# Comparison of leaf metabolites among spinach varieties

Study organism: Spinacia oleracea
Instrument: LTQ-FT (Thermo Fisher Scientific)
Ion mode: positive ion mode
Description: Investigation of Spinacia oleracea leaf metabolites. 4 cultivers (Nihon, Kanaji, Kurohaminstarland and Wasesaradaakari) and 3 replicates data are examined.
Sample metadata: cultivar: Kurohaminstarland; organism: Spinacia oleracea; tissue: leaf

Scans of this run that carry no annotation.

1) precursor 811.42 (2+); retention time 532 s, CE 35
1223.52 (4), 1222.54 (6), 1166.55 (6), 1165.56 (21), 1164.44 (8), 1066.52 (8), 1065.51 (4), 794.08 (7), 793.24 (4), 788.47 (21), 737.50 (32), 736.73 (100), 728.50 (4), 723.09 (13), 722.45 (5), 680.89 (18), 680.19 (46), 666.46 (12)

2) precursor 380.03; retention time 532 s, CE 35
311.93 (100)

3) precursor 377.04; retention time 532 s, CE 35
308.95 (100), 307.97 (30)

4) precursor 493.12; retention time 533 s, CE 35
462.80 (29), 409.97 (61), 404.69 (24), 404.02 (44), 395.18 (44), 381.31 (34), 364.00 (54), 359.13 (50), 331.14 (53), 321.22 (20), 317.12 (100), 313.46 (20), 301.28 (15), 270.80 (17), 257.24 (21), 183.40 (24), 151.20 (26), 150.32 (31)

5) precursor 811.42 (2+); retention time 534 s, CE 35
1222.56 (9), 1221.80 (5), 1166.49 (6), 1165.48 (17), 1164.53 (6), 1066.34 (8), 1065.40 (3), 793.61 (8), 789.00 (8), 788.30 (9), 736.89 (100), 728.17 (7), 723.53 (3), 722.74 (11), 680.89 (18), 680.13 (47), 666.60 (14), 665.72 (4)

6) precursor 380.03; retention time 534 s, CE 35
311.89 (100)

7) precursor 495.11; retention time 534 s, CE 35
476.78 (8), 475.17 (34), 430.70 (28), 429.65 (37), 407.36 (23), 404.84 (7), 403.45 (8), 391.06 (16), 366.04 (100), 364.94 (9), 362.96 (13), 315.15 (19), 303.16 (30), 301.92 (7), 272.73 (18), 213.15 (14), 192.46 (21), 165.24 (11)

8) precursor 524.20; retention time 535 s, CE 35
395.07 (4), 182.22 (100), 165.14 (17)

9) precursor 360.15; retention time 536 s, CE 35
346.13 (69), 345.05 (65), 342.90 (70), 342.00 (26), 331.14 (11), 328.11 (34), 324.85 (100), 324.22 (26), 307.02 (7), 305.87 (9), 300.07 (5), 288.81 (28), 279.40 (12), 272.07 (5), 246.63 (5), 198.10 (7), 162.85 (5), 144.68 (5)

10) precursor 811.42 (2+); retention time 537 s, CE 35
1222.54 (10), 1166.55 (5), 1165.47 (19), 1164.50 (9), 1066.44 (8), 995.45 (4), 802.04 (4), 794.56 (4), 793.69 (12), 788.38 (21), 737.44 (35), 736.76 (100), 728.04 (7), 722.86 (18), 681.00 (21), 680.15 (47), 667.00 (6), 666.25 (16)

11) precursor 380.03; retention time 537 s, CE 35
311.93 (100)

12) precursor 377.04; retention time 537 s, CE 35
309.04 (100), 307.97 (32)

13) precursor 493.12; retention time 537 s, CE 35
475.37 (31), 455.06 (15), 404.93 (53), 402.89 (28), 401.40 (20), 394.18 (9), 390.37 (14), 377.04 (15), 363.68 (18), 357.24 (10), 330.89 (14), 329.83 (9), 318.94 (15), 317.11 (100), 313.07 (40), 251.20 (14), 231.18 (15), 197.39 (9)

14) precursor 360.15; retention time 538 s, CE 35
346.15 (59), 345.10 (48), 342.89 (41), 342.17 (42), 331.09 (10), 328.18 (11), 324.71 (100), 323.25 (5), 306.85 (11), 301.26 (5), 288.96 (14), 288.27 (11), 276.65 (10), 271.76 (20), 263.00 (5), 258.42 (4), 254.25 (5), 198.02 (6)

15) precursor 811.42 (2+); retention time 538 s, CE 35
1222.59 (4), 1221.63 (3), 1166.54 (6), 1165.57 (13), 1164.57 (6), 1066.50 (7), 1065.58 (4), 793.57 (8), 788.49 (16), 737.99 (5), 736.91 (100), 727.92 (3), 722.77 (11), 680.93 (14), 680.26 (43), 666.91 (4), 666.21 (12)

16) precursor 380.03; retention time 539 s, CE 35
311.92 (100)

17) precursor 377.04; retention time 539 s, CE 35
308.94 (100), 308.00 (30)

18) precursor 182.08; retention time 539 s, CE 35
165.13 (100), 136.19 (24)

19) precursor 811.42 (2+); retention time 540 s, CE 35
1222.57 (8), 1166.54 (6), 1165.53 (14), 1164.64 (11), 1066.46 (8), 1065.61 (4), 995.41 (4), 793.60 (14), 789.00 (9), 788.27 (16), 736.98 (100), 736.30 (13), 728.12 (6), 723.55 (3), 722.69 (12), 680.98 (15), 680.25 (50), 666.17 (13)

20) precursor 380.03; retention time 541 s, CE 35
311.94 (100)

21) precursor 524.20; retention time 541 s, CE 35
395.04 (3), 182.18 (100), 165.13 (12)

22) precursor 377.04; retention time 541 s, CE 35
308.95 (100), 307.98 (33)

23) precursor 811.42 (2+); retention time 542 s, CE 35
1222.58 (6), 1166.52 (4), 1165.49 (12), 1164.65 (11), 1066.43 (5), 1065.44 (4), 793.90 (9), 788.46 (17), 736.88 (100), 722.92 (8), 680.96 (9), 680.20 (35), 667.05 (4), 666.21 (10)

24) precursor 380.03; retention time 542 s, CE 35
311.91 (100)

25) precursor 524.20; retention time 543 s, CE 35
394.99 (4), 182.19 (100), 165.09 (17)

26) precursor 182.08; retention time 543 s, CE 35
165.10 (100), 136.18 (25)

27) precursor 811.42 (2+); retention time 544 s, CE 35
1222.25 (11), 1166.60 (4), 1165.56 (17), 1164.67 (9), 1066.52 (9), 1065.52 (4), 995.45 (4), 793.94 (7), 793.18 (4), 788.50 (20), 737.56 (33), 736.76 (100), 727.99 (7), 722.82 (17), 680.45 (54), 679.77 (11), 667.00 (5), 666.21 (16)

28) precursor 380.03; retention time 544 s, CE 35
311.94 (100)

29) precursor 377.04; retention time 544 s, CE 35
309.00 (100), 307.99 (34)

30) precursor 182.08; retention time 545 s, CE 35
165.13 (100), 136.19 (26)

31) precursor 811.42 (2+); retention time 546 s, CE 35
1222.58 (11), 1221.63 (5), 1166.62 (5), 1165.54 (16), 1164.58 (12), 1066.54 (8), 995.40 (6), 794.30 (6), 793.56 (10), 788.58 (24), 737.56 (34), 736.80 (100), 728.62 (4), 727.79 (6), 722.96 (15), 680.91 (14), 680.25 (55), 666.39 (17)

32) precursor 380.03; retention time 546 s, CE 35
311.91 (100)

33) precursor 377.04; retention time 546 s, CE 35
308.96 (100), 308.06 (40)

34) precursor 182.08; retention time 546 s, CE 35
165.10 (100), 136.21 (26)

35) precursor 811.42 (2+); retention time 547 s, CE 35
1222.50 (8), 1166.57 (5), 1165.59 (13), 1164.60 (7), 1066.39 (7), 1065.47 (5), 793.97 (6), 793.34 (5), 788.62 (23), 737.84 (4), 736.91 (100), 728.55 (4), 727.64 (3), 722.92 (13), 681.04 (13), 680.23 (39), 666.89 (4), 666.18 (15)

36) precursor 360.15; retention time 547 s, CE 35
346.22 (100), 345.14 (86), 342.91 (29), 342.12 (18), 341.44 (6), 331.11 (21), 329.19 (5), 328.05 (26), 324.80 (77), 323.87 (8), 323.02 (6), 300.11 (7), 288.80 (13), 276.59 (6), 271.97 (14), 271.10 (9), 228.08 (5), 198.19 (7)

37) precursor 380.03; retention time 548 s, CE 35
311.95 (100)

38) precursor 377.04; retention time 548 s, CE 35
308.97 (100), 307.94 (34)

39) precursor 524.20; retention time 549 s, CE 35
182.12 (100), 165.13 (19)

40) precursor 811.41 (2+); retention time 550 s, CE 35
1222.59 (9), 1221.67 (3), 1166.48 (6), 1165.56 (19), 1164.57 (10), 1066.46 (10), 1065.52 (5), 793.59 (10), 788.47 (20), 737.47 (32), 736.76 (100), 728.66 (5), 727.74 (3), 723.39 (8), 722.73 (14), 680.96 (15), 680.21 (49), 666.21 (12)

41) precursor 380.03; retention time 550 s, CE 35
311.95 (100)

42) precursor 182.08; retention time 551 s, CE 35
165.14 (100), 136.20 (27)

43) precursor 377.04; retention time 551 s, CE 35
308.98 (100), 308.00 (34)

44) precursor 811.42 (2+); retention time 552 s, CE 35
1222.56 (5), 1166.59 (3), 1165.51 (17), 1164.47 (8), 1066.44 (7), 794.10 (5), 793.39 (5), 789.07 (3), 788.36 (15), 737.89 (6), 736.90 (100), 723.08 (13), 680.94 (10), 680.19 (45), 666.87 (3), 666.17 (12)

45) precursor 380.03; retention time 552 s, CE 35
311.91 (100)

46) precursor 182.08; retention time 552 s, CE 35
165.15 (100), 136.19 (26)

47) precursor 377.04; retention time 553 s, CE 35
308.96 (100), 307.98 (34)

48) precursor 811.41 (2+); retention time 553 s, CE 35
1222.49 (7), 1221.75 (4), 1166.52 (5), 1165.44 (16), 1164.41 (8), 1066.40 (6), 1065.40 (4), 793.71 (10), 788.53 (17), 737.93 (6), 736.91 (100), 728.06 (6), 723.66 (4), 722.86 (12), 680.90 (15), 680.19 (38), 666.91 (4), 666.15 (9)

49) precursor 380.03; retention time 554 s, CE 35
311.92 (100)

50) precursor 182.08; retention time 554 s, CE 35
165.12 (100), 136.18 (26)

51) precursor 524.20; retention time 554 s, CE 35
395.09 (4), 182.23 (100), 165.22 (13)

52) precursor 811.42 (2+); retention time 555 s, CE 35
1222.61 (7), 1166.56 (9), 1165.54 (18), 1164.66 (10), 1066.45 (7), 1065.49 (5), 995.49 (5), 802.14 (5), 794.27 (8), 793.45 (5), 788.55 (25), 737.49 (39), 736.76 (100), 727.88 (4), 723.07 (15), 680.93 (22), 680.16 (52), 666.40 (21)

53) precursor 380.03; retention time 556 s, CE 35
311.92 (100)

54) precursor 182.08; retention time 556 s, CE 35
165.12 (100), 136.18 (23)

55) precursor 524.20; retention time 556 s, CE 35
182.16 (100), 165.20 (17)

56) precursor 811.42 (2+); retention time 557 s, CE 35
1222.54 (7), 1221.56 (4), 1166.59 (7), 1165.51 (22), 1164.53 (11), 1066.38 (7), 1065.48 (5), 995.45 (4), 793.57 (10), 788.34 (25), 737.45 (30), 736.76 (100), 728.13 (10), 722.81 (21), 681.00 (18), 680.24 (55), 666.99 (4), 666.24 (17)

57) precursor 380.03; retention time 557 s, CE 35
311.94 (100)

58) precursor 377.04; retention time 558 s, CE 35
308.97 (100), 307.99 (29)

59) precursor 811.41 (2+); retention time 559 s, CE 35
1222.57 (7), 1221.63 (4), 1166.47 (6), 1165.50 (12), 1164.63 (10), 1066.50 (6), 995.46 (4), 793.86 (7), 793.20 (4), 788.49 (17), 737.40 (31), 736.79 (100), 728.30 (5), 722.91 (15), 681.41 (5), 680.53 (43), 679.92 (20), 666.38 (15)

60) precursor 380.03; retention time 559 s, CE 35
311.91 (100)

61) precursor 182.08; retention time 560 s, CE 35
165.12 (100), 136.15 (24)

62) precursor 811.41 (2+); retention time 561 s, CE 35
1222.50 (8), 1221.55 (4), 1166.64 (5), 1165.44 (16), 1164.40 (8), 1066.43 (7), 1065.47 (5), 794.10 (6), 793.27 (6), 788.97 (7), 788.29 (17), 737.42 (29), 736.75 (100), 723.43 (4), 722.75 (11), 680.33 (70), 666.47 (13), 665.72 (4)

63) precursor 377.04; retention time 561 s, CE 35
308.97 (100), 307.99 (34)

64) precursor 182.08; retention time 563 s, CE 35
165.11 (100), 136.18 (28)

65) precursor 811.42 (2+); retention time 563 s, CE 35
1222.50 (7), 1221.55 (3), 1166.57 (4), 1165.51 (13), 1164.55 (10), 1066.47 (7), 1065.41 (5), 801.97 (4), 793.54 (9), 788.46 (19), 737.11 (100), 736.33 (10), 727.86 (4), 723.43 (3), 722.78 (11), 680.29 (55), 667.07 (3), 666.23 (11)

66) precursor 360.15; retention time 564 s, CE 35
346.18 (50), 345.15 (63), 342.76 (100), 341.72 (12), 331.05 (11), 329.21 (6), 328.04 (16), 324.60 (77), 306.96 (13), 300.13 (5), 289.16 (19), 288.39 (10), 272.63 (6), 271.62 (97), 259.17 (5), 258.40 (6), 198.29 (5), 127.01 (6)

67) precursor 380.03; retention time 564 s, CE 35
311.90 (100)

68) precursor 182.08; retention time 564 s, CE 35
165.15 (100), 136.27 (25)

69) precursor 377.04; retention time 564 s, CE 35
308.98 (100), 308.04 (35)

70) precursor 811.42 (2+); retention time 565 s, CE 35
1222.49 (8), 1166.59 (4), 1165.53 (19), 1164.57 (9), 1066.56 (8), 1065.53 (4), 793.63 (9), 788.45 (27), 737.43 (39), 736.71 (100), 728.48 (5), 727.62 (4), 722.99 (16), 681.03 (10), 680.25 (57), 666.83 (5), 666.16 (14)

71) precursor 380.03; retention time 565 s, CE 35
311.89 (100)

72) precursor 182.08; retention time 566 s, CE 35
165.13 (100), 136.19 (25)

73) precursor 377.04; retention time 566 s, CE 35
308.95 (100), 307.98 (33)

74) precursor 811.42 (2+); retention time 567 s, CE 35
1222.53 (7), 1166.55 (4), 1165.53 (13), 1164.56 (7), 1066.53 (5), 1065.44 (3), 802.08 (4), 793.64 (8), 788.49 (15), 736.90 (100), 728.13 (3), 723.45 (4), 722.77 (12), 680.93 (15), 680.21 (37), 666.39 (13)
